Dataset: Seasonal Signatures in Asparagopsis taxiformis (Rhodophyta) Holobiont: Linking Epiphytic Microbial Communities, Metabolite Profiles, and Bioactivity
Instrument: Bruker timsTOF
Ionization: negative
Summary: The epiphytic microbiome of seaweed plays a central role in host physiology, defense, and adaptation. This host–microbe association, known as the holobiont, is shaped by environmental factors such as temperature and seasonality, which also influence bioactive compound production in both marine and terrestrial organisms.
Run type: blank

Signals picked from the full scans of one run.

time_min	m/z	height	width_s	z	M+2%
12.30	670.7547	1.8e3	25	-	-
12.30	555.8084	1.6e3	17	-	-
12.30	402.8684	1.5e3	28	-	-
12.30	694.7576	1.3e3	15	-	-
12.32	396.8615	1.8e3	27	-	-
12.32	734.7356	1.2e3	9	-	-
12.34	562.8001	1.9e3	30	-	-
12.34	348.8886	1.6e3	37	-	-
12.36	142.9960	1.9e3	75	-	-
12.36	476.8364	1.7e3	33	-	-
12.37	184.9678	1.7e3	41	-	-
12.37	482.8706	1.6e3	13	-	-
12.37	335.9001	1.3e3	16	-	-
12.39	376.8658	1.4e3	12	-	-
12.44	410.8598	1.6e3	19	-	-
12.46	166.9574	1.6e3	46	-	-
12.46	449.8439	1.5e3	22	-	-
12.49	404.8585	1.3e3	15	-	-
12.54	718.3138	1.2e3	15	-	-
12.56	304.9007	1.8e3	80	-	-
12.60	176.8953	1.9e3	52	-	-
12.63	470.8332	1.5e3	9	-	-
12.65	390.8571	1.3e3	7	-	-
12.66	178.9628	1.2e3	5	-	-
12.97	260.8922	1.8e3	50	-	-
12.99	198.9363	1.9e3	47	-	-
12.99	176.9357	1.5e3	35	-	-
13.09	198.9177	1.2e3	10	-	-
13.14	176.8952	1.2e3	11	-	-
13.42	458.8236	1.2e3	22	-	-
13.45	328.8813	1.5e3	25	-	-
13.52	420.1871	1.8e3	4	-	-
13.56	142.9958	1.9e3	18	-	-
13.56	328.8860	1.6e3	16	-	-
13.56	416.8984	1.4e3	17	-	-
13.57	394.8508	1.4e3	16	-	-
13.57	222.9153	1.2e3	20	-	-
13.59	367.8821	1.6e3	12	-	-
13.59	436.8426	1.6e3	23	-	-
13.59	347.8865	1.4e3	16	-	-
13.61	392.8552	1.4e3	11	-	-
13.63	246.9422	1.7e3	29	-	-
13.64	612.7957	1.5e3	16	-	-
13.66	204.9705	1.9e3	114	-	-
13.66	456.8344	1.7e3	15	-	-
13.70	184.9679	1.7e3	25	-	-
13.72	279.0697	1.9e3	7	-	-
13.72	367.0235	1.6e3	6	-	-
13.72	114.9340	1.6e3	18	-	-
13.72	244.8752	1.4e3	10	-	-
13.72	389.0054	1.3e3	5	-	-
13.76	578.9517	1.9e3	7	-	-
13.76	297.0363	1.7e3	6	-	-
13.76	321.0258	1.4e3	5	-	-
13.80	161.1001	1.9e3	16	-	-
13.85	222.9147	1.5e3	6	-	-
13.85	508.5566	1.1e3	7	-	-
13.87	166.9573	1.9e3	33	-	-
13.87	394.8515	1.5e3	15	-	-
13.87	456.8338	1.3e3	6	-	-
13.89	434.8536	1.5e3	10	-	-
13.89	328.8844	1.5e3	11	-	-
13.89	458.8267	1.4e3	10	-	-
13.91	392.8546	1.9e3	18	-	-
13.94	508.0546	1.8e3	37	-	-
13.94	288.8880	1.4e3	14	-	-
14.01	156.9546	1.4e3	38	-	-
14.06	248.8949	1.5e3	17	-	-
14.15	294.1795	1.6e3	5	-	-
14.19	397.1585	1.6e3	4	-	-
14.21	395.2387	1.5e3	7	-	-
14.22	503.1083	1.7e3	10	-	-
14.24	469.2373	1.8e3	54	-	-
14.24	430.2489	1.3e3	7	-	-
14.26	297.2435	1.7e3	24	-	-
14.26	119.9468	1.4e3	4	-	-
14.30	489.2671	1.8e3	41	-	-
14.32	449.3269	1.7e3	5	-	-
14.32	341.2514	1.7e3	33	-	-
14.34	469.2853	1.7e3	17	-	-
14.36	658.2763	1.8e3	20	-	-
14.36	405.1559	1.8e3	14	-	-
14.36	331.2862	1.7e3	33	-	-
14.36	327.2724	1.5e3	21	-	-
14.36	221.1550	1.3e3	8	-	-
14.36	487.2048	1.3e3	33	-	-
14.38	299.2591	1.8e3	5	-	-
14.38	365.2182	1.5e3	19	-	-
14.38	119.9469	1.3e3	13	-	-
14.40	593.3723	1.6e3	29	-	-
14.40	411.2329	1.3e3	16	-	-
14.42	450.2955	1.4e3	8	-	-
14.42	468.2317	1.3e3	17	-	-
14.43	864.5739	1.7e3	33	-	-
14.45	617.4812	1.6e3	26	-	-
14.47	441.2624	1.7e3	23	-	-
14.47	297.0363	1.5e3	39	-	-
14.47	717.5333	1.4e3	16	-	-
14.47	345.2822	1.3e3	25	-	-
14.47	405.2857	1.3e3	26	-	-
14.48	531.3425	1.5e3	27	-	-
14.50	371.3163	1.8e3	9	-	-
14.50	693.4886	1.8e3	29	-	-
14.50	732.5893	1.7e3	40	-	-
14.50	150.8865	1.6e3	14	-	-
14.50	719.3165	1.4e3	11	-	-
14.52	681.5486	1.9e3	28	-	-
14.52	152.8833	1.6e3	17	-	-
14.52	569.3289	1.3e3	6	-	-
14.54	611.3279	1.8e3	31	-	-
14.54	513.3591	1.7e3	27	-	-
14.54	653.4572	1.4e3	19	-	-
14.54	832.3223	1.3e3	6	-	-
14.55	391.3109	1.7e3	17	-	-
14.55	221.1542	1.4e3	7	-	-
14.55	281.2488	1.3e3	21	-	-
14.62	369.2997	1.9e3	7	-	-
14.62	468.2317	1.2e3	4	-	-
14.62	526.2119	1.2e3	11	-	-
14.66	495.3665	1.5e3	37	-	-
14.70	176.9490	1.6e3	20	-	-
14.70	236.1053	1.3e3	12	-	-
14.79	156.9546	1.5e3	16	-	-
14.80	119.9467	1.5e3	14	-	-
